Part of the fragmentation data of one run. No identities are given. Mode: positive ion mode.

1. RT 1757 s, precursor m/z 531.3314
0-10%:
235.1084 317.2840 399.3356 469.5641 485.4449 499.3176
10-100%:
327.1913 443.3369 446.2681 457.3456 471.2454 473.1580 474.0597 486.5310 489.2157 495.5102 513.3166 514.4268

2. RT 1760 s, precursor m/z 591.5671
0-10%:
309.1051 449.5361 465.5365 497.4088 503.5595 505.7546 506.6184 507.4771 517.4150 533.5253 545.7417 548.5093
10-100%:
306.2727 307.2924 308.3463 531.5798 573.5828 574.5993

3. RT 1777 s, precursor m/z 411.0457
0-10%:
320.3654 328.3326 337.3246 339.3867 350.2280 351.2289 356.4105 392.3943 394.2556
10-100%:
216.9579 338.2775 393.2994

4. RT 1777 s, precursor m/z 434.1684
0-10%:
97.1012 109.1011 120.9805 128.9538 152.0938 185.0443 289.9399 322.7944 399.8040 416.3914
10-100%:
98.9838 163.0600 237.0788

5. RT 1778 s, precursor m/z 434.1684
0-10%:
320.9604 322.0704 322.9485 348.8406 349.9361 387.1335 390.9735 425.3549
10-100%:
237.0793 385.0892 415.3102 416.4600 417.3354

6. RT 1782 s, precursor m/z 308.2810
0-10%:
182.0614 192.1951 206.1705 210.1060 220.1353 226.2405 234.1802 247.2511 249.2184 250.2037 252.2439 272.2410
10-100%:
248.1702 266.2520 267.0328 273.2866 290.1552 291.2644

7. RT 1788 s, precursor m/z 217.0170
0-10%:
89.0251 111.0952 114.9785 134.9687 137.0391 160.1006 171.0545 189.1452 198.1065
10-100%:
114.0594 147.0913 155.0235 156.9909 157.9889 173.0862 175.0040 175.9319 199.0349

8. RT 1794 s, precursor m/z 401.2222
0-10%:
233.2505 346.2603 365.4493 371.1982 382.4716 384.3949 392.9302
10-100%:
311.3221 345.2098 383.3725

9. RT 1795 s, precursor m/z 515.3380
0-10%:
107.1419 122.0763 128.9538 134.9214 161.9700 205.8560 247.1357 347.1404 361.3373 385.1917 427.2127 431.4892 456.9529 464.2841 497.3188
10-100%:
403.2025 441.2545 459.2652

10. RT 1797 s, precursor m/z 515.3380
0-10%:
395.4200 417.3313 428.9641 430.2060 455.3097 457.1893 498.2292
10-100%:
441.3206 459.3815 497.3768

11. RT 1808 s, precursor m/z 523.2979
0-10%:
115.0036 297.1371 309.2419 400.3110 445.3193 463.4522 506.3675
10-100%:
116.9769 193.0107 221.0629 325.1725 401.2244 505.3165

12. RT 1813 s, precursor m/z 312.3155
0-10%:
97.0580 111.0617 128.0579 150.0401 164.0664 171.0647 185.1283 199.1259 213.1603 227.1688 241.2188 255.2409 275.2643 293.2726
10-100%:
276.2610 277.2484 294.2900 295.2682

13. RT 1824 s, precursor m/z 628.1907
0-10%:
297.1545 319.0832 342.3854 453.0970 567.5584 570.6110 587.0516 611.4741
10-100%:
223.0555 355.1237 371.1418 445.1835 543.1760 568.4337 569.6118 593.1472 609.7773 610.5676

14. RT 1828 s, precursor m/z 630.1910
10-100%:
223.1365 357.0986 371.2044 372.1785 373.1695 447.1589 525.5475 545.0635 546.1533 556.3197 570.1743 584.5676 586.0189 594.3912 595.3015 611.6568 612.6072 613.5502

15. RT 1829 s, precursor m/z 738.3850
0-10%:
429.2133 549.3153 553.4963 586.7624 623.4814 634.9434 654.2943 679.5013 680.7032 682.5619 694.4614 696.0095 703.4319 721.7254
10-100%:
548.3030 653.4144 695.3977 720.6105

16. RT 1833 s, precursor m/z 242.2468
0-10%:
127.9682 137.1246 151.1004 170.1652 184.1620 195.1217 214.1796
10-100%:
125.0838 156.1216 182.1227 183.2078 186.1224 199.1059 200.0165 201.0660 206.0388 224.2652 225.2325

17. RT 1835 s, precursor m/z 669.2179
10-100%:
301.2560 311.1610 329.2151 340.0956 371.3046 475.1312 495.4779 549.6418 571.5975 584.1974 587.3160 595.2358 609.5243 610.3920 611.4193 625.9373 650.5654 651.5502

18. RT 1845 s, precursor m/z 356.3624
0-10%:
100.0553 282.2828 286.0527 300.2965 313.2443 320.3918 341.1123 347.7637
10-100%:
104.0556 267.0001 268.1032 269.0986 296.2838 297.2412 298.3552 338.3460 339.3429 340.1955

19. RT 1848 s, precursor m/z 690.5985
10-100%:
183.9572 351.2549 371.3008 381.4374 384.1875 407.4262 502.3708 545.5920 573.3458 577.5246 605.3578 629.6813 630.6237 631.5450 632.5988 634.4858 672.6206 673.5574

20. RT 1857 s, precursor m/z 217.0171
0-10%:
111.0884 113.9959 115.0265 129.0683 147.1239 155.8110 158.0488 158.9897 162.0567 174.2006 181.0454 189.0564
10-100%:
154.9751 157.0488 173.1092 174.9699 175.9849 199.0322

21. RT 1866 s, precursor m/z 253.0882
0-10%:
111.0367 123.0856 137.1238 165.1051 169.0312 175.0279 178.1984 197.1609 218.1950
10-100%:
59.0172 193.0647 194.9928 196.0985 207.1072 210.9802 217.2080 235.1210 236.2340

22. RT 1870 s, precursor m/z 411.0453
0-10%:
338.3116 351.3394 392.4163
10-100%:
216.9990 329.2824 393.3089

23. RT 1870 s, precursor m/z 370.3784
0-10%:
118.9836 159.0150 192.8973 268.9495 298.2455 310.9966 324.3251 329.0069 353.0436
10-100%:
116.9678 195.0359 340.3572

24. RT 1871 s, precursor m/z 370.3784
0-10%:
203.0116 252.8584 268.8554 316.2382 325.3472 334.2669 355.1309
10-100%:
194.9536 294.9578 297.2736 298.2043 311.0941 322.3876 324.3871 328.9938 340.3416 352.2596 353.1601

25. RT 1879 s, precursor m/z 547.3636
10-100%:
119.0156 122.9128 152.1107 154.0232 164.9206 194.8728 207.7534 221.7866 228.9180 250.8889 262.9878 263.0195 354.4255 425.0399 444.9937 464.9807

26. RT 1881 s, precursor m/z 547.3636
0-10%:
164.9235 239.2962 262.9738 320.3011 353.2935 453.3794 459.4550 485.4752 488.5762 491.3158 505.3593
10-100%:
487.4803 489.4867 503.4078 511.4027 528.4934 529.4177 530.3646

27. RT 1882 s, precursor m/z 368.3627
0-10%:
95.0851 97.1011 109.1011 123.1171 206.9776 308.3772 322.3462 350.2494
10-100%:
106.0861 323.3306 340.3569 350.3410 368.3637

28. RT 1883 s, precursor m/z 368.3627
0-10%:
294.2628 307.3756 308.2726 309.1738 310.2086 315.3927 323.3684 324.3096 327.1854 332.3346
10-100%:
297.3173 340.3436 350.3620 351.3229 368.3626

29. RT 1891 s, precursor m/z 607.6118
0-10%:
216.9988 219.2150 275.3257 293.3542 301.1731 329.3195 341.3159 545.5638 547.5729 551.5690 590.5309 591.4604
10-100%:
298.3074 310.3080 323.2190 413.3043 549.5508 589.5103

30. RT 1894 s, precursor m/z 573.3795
0-10%:
401.2368 459.3771
10-100%:
267.0235 291.2235 379.3276 485.3127 488.3387 513.1469 514.2452 515.4459 528.7384 537.4868 538.5353 554.7844 555.5861 556.5444 564.3501 565.4147

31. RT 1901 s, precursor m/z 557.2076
0-10%:
200.2181 259.0970 269.2434 363.3186 497.3346 499.1805 511.3858 515.4879 521.4126 522.4578 548.6146
10-100%:
183.1118 340.0928 357.3349 472.1851 538.5123 539.7316 540.3959

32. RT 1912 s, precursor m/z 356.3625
10-100%:
90.0546 90.0900 128.9534 148.8115 152.0350 163.8028 167.1056 183.8911 266.2824 284.2932 295.7693 300.3255 316.8572 338.3409

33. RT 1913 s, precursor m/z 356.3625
10-100%:
90.0721 103.1169 171.0027 251.1938 266.8784 268.1956 281.3024 282.3485 296.3314 297.3282 299.2289 300.3733 301.3081 309.6947 312.3114 314.3728 321.2951 346.8498

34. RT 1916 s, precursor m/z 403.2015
0-10%:
217.0881 283.2614 284.3191 291.0593 320.9012 343.1784 345.3185 348.2439 357.3998 367.3346 386.3024 394.9242
10-100%:
329.1241 347.1536 384.3228 385.2847

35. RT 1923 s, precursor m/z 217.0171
0-10%:
95.1174 111.0915 129.0412 147.8903 156.1889 161.1434 175.1303 184.0938 200.1105
10-100%:
115.1455 133.0730 155.0467 157.0398 158.0136 173.0260 176.1126 199.1142

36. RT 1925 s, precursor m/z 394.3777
0-10%:
149.1266 222.1856 251.2663 281.2248 282.2212 310.2399 333.3651 334.2868 337.1197 349.4024 352.4146 358.4164 365.3767
10-100%:
335.2926 336.3729 359.4216 376.3766 377.3885

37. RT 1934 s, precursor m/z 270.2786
0-10%:
86.0785 102.0890 107.1015 134.9670 137.0443 154.0434 168.1529 182.2313 184.1829 184.9368 224.2124 225.2226
10-100%:
206.9861 210.2334 228.1115 235.1741 252.2717 253.2442

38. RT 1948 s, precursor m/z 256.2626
0-10%:
100.0571 112.1086 116.1446 136.0693 139.1121 153.1227 165.1085 186.1438 197.0761 200.2333 203.1542
10-100%:
88.0660 102.1294 196.0964 214.1407 220.2563 238.1249 239.1601

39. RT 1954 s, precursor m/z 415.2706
0-10%:
172.0085 190.0190
10-100%:
171.0051 189.0158 301.1406 302.1441 303.1465 415.2718

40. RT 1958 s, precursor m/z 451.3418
0-10%:
123.0345 155.0544 245.0933 353.3701 365.6515 367.1827 369.1327 379.3933 389.3223 393.2905 405.3397 407.0754 408.3466 409.3304 415.4933
10-100%:
391.3353 433.3719 434.3857

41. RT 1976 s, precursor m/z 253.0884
0-10%:
137.1195 153.1496 155.0780 175.0703 197.2138 209.1747 225.2456
10-100%:
59.0755 151.1366 168.9692 192.9820 195.0486 196.2064 207.1727 210.9638 217.1526 235.2612 236.2940

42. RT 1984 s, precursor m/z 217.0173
0-10%:
72.0386 111.0756 114.0835 119.0565 129.0418 133.1518 189.1630 193.1724 194.0900 200.0479
10-100%:
115.0771 155.0554 157.0830 158.0383 173.1051 175.2282 176.0150 199.0750

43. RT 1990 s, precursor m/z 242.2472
0-10%:
121.0765 137.0102 178.0056 180.1547 183.0759 187.1387 196.2271 200.1671 214.1408
10-100%:
102.1265 168.0649 182.0267 184.1667 185.9495 197.0829 206.1420 224.1580 225.1108

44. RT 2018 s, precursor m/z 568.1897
0-10%:
163.0716 297.0411 309.2380 355.0916 483.0310 484.0458 503.1307 507.4653 508.3345 510.2165 517.7856 532.4860 533.5619 549.5137
10-100%:
371.0511 519.1315 550.4860 551.4371

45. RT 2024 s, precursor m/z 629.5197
0-10%:
363.2725 452.9742 461.3340 475.3982 487.3984 500.4033 543.4609 555.4615 556.4631 557.4787 614.4955
10-100%:
431.3361 517.3964 629.5197

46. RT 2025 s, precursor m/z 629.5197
0-10%:
364.3264 461.4207 476.4812 487.4359 500.4698 599.6466 611.6706 612.5980
10-100%:
431.4026 475.4672 517.4764 518.4787 543.5403

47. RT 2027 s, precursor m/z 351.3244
10-100%:
95.0852 97.1008 109.1010 111.1166 113.0596 123.1166 137.1324 141.0910 151.1480 165.1275 165.1641 179.1429 179.1794 183.1376 207.1739 249.2211 333.3149 351.3220

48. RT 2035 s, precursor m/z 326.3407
0-10%:
136.1011 178.1269 185.1038 268.2253 282.2892
10-100%:
74.0561 88.0958 109.0026 149.0800 250.9016 266.1145 267.0569 289.3578 290.2323 291.3095 307.3585 308.3369 309.3346

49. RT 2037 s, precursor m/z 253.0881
0-10%:
151.0683 153.0752 155.0342 169.0317 177.0366 179.0762 197.1435 218.1483
10-100%:
58.9972 138.0710 192.9517 195.0548 196.1676 207.1031 210.9972 217.1925 225.1653 235.1415

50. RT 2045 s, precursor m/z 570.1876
0-10%:
447.1961 485.1907 488.1676 493.5108 509.5591 510.4985 511.5067 512.3898 520.0927 525.5237 534.5892 561.4787
10-100%:
371.1652 373.1227 521.1384 551.4696 552.5456 553.5447

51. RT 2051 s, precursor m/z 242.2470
0-10%:
88.0811 110.9523 125.9331 158.0934 169.1913 170.0448 183.1494 196.1190 197.0959 199.0618 200.1930
10-100%:
181.9260 184.0573 187.0718 206.1539 207.1816 224.1344 225.1611

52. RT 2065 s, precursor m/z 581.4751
0-10%:
184.0686 354.3536 470.3813 496.5629 507.5322 519.5995 521.4333 522.7984 523.5146 537.9298 545.2975 562.5777 564.5010
10-100%:
184.9895 469.3477 525.1833 526.2205 563.4877

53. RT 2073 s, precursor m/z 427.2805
10-100%:
128.9746 183.1358 185.0835 211.2101 269.1424 287.2299 301.1571 313.1104 315.2078 329.2747 353.1770 367.3853 369.2534 371.3219 391.2404 408.5034 409.3527 410.3676

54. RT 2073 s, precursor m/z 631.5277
0-10%:
431.3340 432.3389 433.3420 454.9750 476.4016 477.4065 517.3969 544.4647 544.8843 545.4659 615.5021 616.5109
10-100%:
518.4000 519.4025 631.5273

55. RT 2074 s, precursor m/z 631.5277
0-10%:
364.3701 431.4105 462.4942 475.5065 477.5085 488.5743 489.5373 520.4849 544.5338 601.7055 613.4747
10-100%:
432.3816 433.3638 476.4707 517.5001 518.4924 519.4784 545.5547

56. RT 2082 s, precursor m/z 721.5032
0-10%:
113.0165 117.8821 119.9734 128.9532 185.0768 213.2120 314.3139 316.9434 332.8483 366.2778 376.3586 485.8238 509.9778 602.4100 613.8333 614.7802 631.5210
10-100%:
184.0732

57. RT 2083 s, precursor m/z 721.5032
10-100%:
183.9634 299.2114 309.2365 463.0773 597.6289 602.1398 606.6449 635.8524 636.8765 661.6658 662.4086 663.5876 677.7703 679.9026 686.6038 703.6746 704.5435 705.6208

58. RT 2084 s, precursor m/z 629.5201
0-10%:
363.2741 364.2821 388.2817 444.3446 461.3345 475.3988 487.3985 500.4056 543.4614 557.4773 614.4990
10-100%:
431.3365 517.3971 629.5218

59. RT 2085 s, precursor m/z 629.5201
0-10%:
364.3472 461.3917 475.4778 487.4851 518.1312
10-100%:
431.4196 517.4584 543.5326

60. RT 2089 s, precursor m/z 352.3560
0-10%:
95.0841 121.0524 149.1488 151.1631
10-100%:
88.0273 156.0573 170.1670 184.0958 198.1627 212.1818 226.2039 240.2356 247.2399 254.2714 268.2385 296.3061 334.3193 335.3414

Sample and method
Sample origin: Homo sapiens
Acquired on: LTQ Orbitrap Velos
Sample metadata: treatment: MERS-CoV delta16 mutant infection; method: lipidomics, positive mode; time: 12 hours; material: Calu-3 2B4 cells
Data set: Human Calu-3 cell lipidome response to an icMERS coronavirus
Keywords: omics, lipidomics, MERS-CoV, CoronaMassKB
